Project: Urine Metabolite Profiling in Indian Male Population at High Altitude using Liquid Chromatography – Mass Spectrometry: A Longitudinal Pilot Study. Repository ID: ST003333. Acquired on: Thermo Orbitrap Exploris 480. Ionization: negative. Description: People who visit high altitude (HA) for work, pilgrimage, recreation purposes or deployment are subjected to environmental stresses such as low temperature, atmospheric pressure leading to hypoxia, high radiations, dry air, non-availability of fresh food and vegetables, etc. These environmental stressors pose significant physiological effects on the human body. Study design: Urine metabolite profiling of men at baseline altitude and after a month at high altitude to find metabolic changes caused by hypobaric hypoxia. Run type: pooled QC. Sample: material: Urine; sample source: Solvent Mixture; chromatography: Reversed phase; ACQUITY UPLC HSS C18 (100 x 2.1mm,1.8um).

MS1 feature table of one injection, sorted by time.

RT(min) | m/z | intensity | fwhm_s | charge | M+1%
6.32 | 255.0865 | 2.2e6 | 4 | - | -
6.32 | 609.1836 | 2.2e6 | 16 | - | -
6.32 | 298.0016 | 2.2e6 | 7 | - | -
6.32 | 423.1855 | 2.1e6 | 10 | - | -
6.32 | 596.1441 | 1.9e6 | 9 | - | -
6.32 | 391.1417 | 1.9e6 | 11 | - | -
6.32 | 405.1207 | 1.7e6 | 4 | - | -
6.34 | 647.1993 | 1.6e7 | 4 | 1 | 27
6.34 | 206.0814 | 1.0e7 | 5 | 1 | 15
6.34 | 246.0762 | 1.0e7 | 5 | - | -
6.34 | 397.1124 | 8.2e6 | 6 | 1 | 24
6.34 | 335.1336 | 7.9e6 | 5 | 1 | 17
6.34 | 408.1318 | 6.5e6 | 4 | - | -
6.34 | 283.1176 | 6.5e6 | 6 | - | -
6.34 | 256.1181 | 6.3e6 | 5 | - | -
6.34 | 209.0811 | 5.8e6 | 6 | - | -
6.34 | 328.0850 | 4.7e6 | 5 | - | -
6.34 | 415.1231 | 4.6e6 | 6 | - | -
6.34 | 335.1699 | 4.2e6 | 8 | - | -
6.34 | 282.1337 | 3.3e6 | 6 | - | -
6.34 | 463.1806 | 3.1e6 | 7 | - | -
6.34 | 441.1573 | 2.8e6 | 4 | - | -
6.34 | 164.0711 | 2.7e6 | 4 | - | -
6.34 | 531.1527 | 2.6e6 | 5 | - | -
6.34 | 615.2093 | 2.0e6 | 17 | - | -
6.34 | 523.1468 | 1.9e6 | 5 | - | -
6.36 | 264.0867 | 1.5e7 | 5 | - | -
6.36 | 719.2745 | 4.9e6 | 5 | - | -
6.36 | 379.1957 | 3.5e6 | 15 | 1 | 27
6.36 | 451.2168 | 3.4e6 | 4 | - | -
6.36 | 443.1179 | 3.1e6 | 4 | - | -
6.36 | 355.1384 | 2.7e6 | 12 | - | -
6.36 | 185.0812 | 2.5e6 | 10 | - | -
6.36 | 445.1336 | 1.9e6 | 5 | - | -
6.36 | 221.0117 | 1.8e6 | 4 | - | -
6.36 | 376.1420 | 1.8e6 | 13 | - | -
6.37 | 261.1333 | 1.2e7 | 8 | 1 | 17
6.37 | 403.1957 | 9.0e6 | 7 | 1 | 21
6.37 | 401.1801 | 9.0e6 | 18 | - | -
6.37 | 285.1333 | 8.9e6 | 6 | - | -
6.37 | 304.1214 | 5.2e6 | 5 | - | -
6.37 | 385.1125 | 4.1e6 | 5 | - | -
6.37 | 721.2906 | 3.7e6 | 5 | - | -
6.37 | 372.1471 | 3.6e6 | 4 | - | -
6.37 | 308.1162 | 3.1e6 | 5 | - | -
6.37 | 313.0917 | 3.1e6 | 4 | - | -
6.37 | 557.1314 | 2.8e6 | 6 | - | -
6.37 | 455.1468 | 2.2e6 | 7 | - | -
6.37 | 315.1439 | 2.1e6 | 6 | - | -
6.39 | 233.0116 | 1.5e7 | 5 | - | -
6.39 | 557.2581 | 1.0e7 | 5 | - | -
6.39 | 367.2223 | 1.0e7 | 5 | - | -
6.39 | 421.1699 | 8.4e6 | 9 | 1 | 19
6.39 | 548.2151 | 5.5e6 | 4 | - | -
6.39 | 246.9908 | 4.5e6 | 5 | - | -
6.39 | 372.1107 | 3.9e6 | 5 | - | -
6.39 | 353.0864 | 3.8e6 | 5 | - | -
6.39 | 535.1810 | 3.2e6 | 5 | - | -
6.39 | 259.0636 | 3.1e6 | 5 | - | -
6.39 | 433.1699 | 2.5e6 | 23 | - | -
6.39 | 653.2099 | 1.8e6 | 7 | - | -
6.41 | 582.1709 | 9.5e6 | 4 | 1 | 27
6.41 | 229.1072 | 7.9e6 | 5 | - | -
6.41 | 123.0812 | 5.3e6 | 3 | - | -
6.41 | 393.1751 | 5.3e6 | 9 | 1 | 25
6.41 | 183.1020 | 4.8e6 | 7 | - | -
6.41 | 469.2172 | 4.5e6 | 6 | - | -
6.41 | 358.1970 | 4.2e6 | 3 | - | -
6.41 | 353.1228 | 3.2e6 | 13 | - | -
6.41 | 391.1959 | 2.6e6 | 27 | - | -
6.41 | 392.1371 | 1.9e6 | 9 | - | -
6.42 | 465.1959 | 1.4e7 | 7 | 1 | 20
6.42 | 435.1854 | 7.8e6 | 6 | - | -
6.42 | 203.1281 | 6.7e6 | 4 | - | -
6.42 | 330.1006 | 4.1e6 | 7 | - | -
6.42 | 419.1080 | 3.5e6 | 7 | - | -
6.42 | 275.1489 | 3.3e6 | 4 | - | -
6.42 | 261.0362 | 3.3e6 | 4 | - | -
6.42 | 331.1209 | 3.2e6 | 6 | - | -
6.42 | 368.0794 | 3.2e6 | 9 | - | -
6.42 | 807.3623 | 2.9e6 | 5 | - | -
6.42 | 781.3095 | 2.5e6 | 4 | - | -
6.42 | 430.1888 | 2.3e6 | 6 | - | -
6.42 | 421.2063 | 1.9e6 | 8 | - | -
6.42 | 763.3002 | 1.8e6 | 9 | - | -
6.42 | 272.1574 | 1.7e6 | 8 | - | -
6.44 | 755.2952 | 1.5e7 | 4 | - | -
6.44 | 445.1699 | 1.4e7 | 9 | 1 | 23
6.44 | 459.1491 | 1.2e7 | 10 | - | -
6.44 | 563.1419 | 1.1e7 | 4 | - | -
6.44 | 259.1177 | 8.2e6 | 5 | - | -
6.44 | 389.1261 | 6.1e6 | 9 | 1 | 18
6.44 | 443.1543 | 5.6e6 | 13 | 1 | 34
6.44 | 281.1383 | 4.8e6 | 6 | - | -
6.44 | 164.0347 | 4.5e6 | 4 | - | -
6.44 | 257.1021 | 4.5e6 | 6 | - | -
6.44 | 244.1181 | 2.9e6 | 9 | - | -
6.44 | 139.0760 | 2.4e6 | 10 | - | -
6.44 | 315.1187 | 2.3e6 | 6 | - | -
6.44 | 783.3259 | 2.2e6 | 4 | - | -
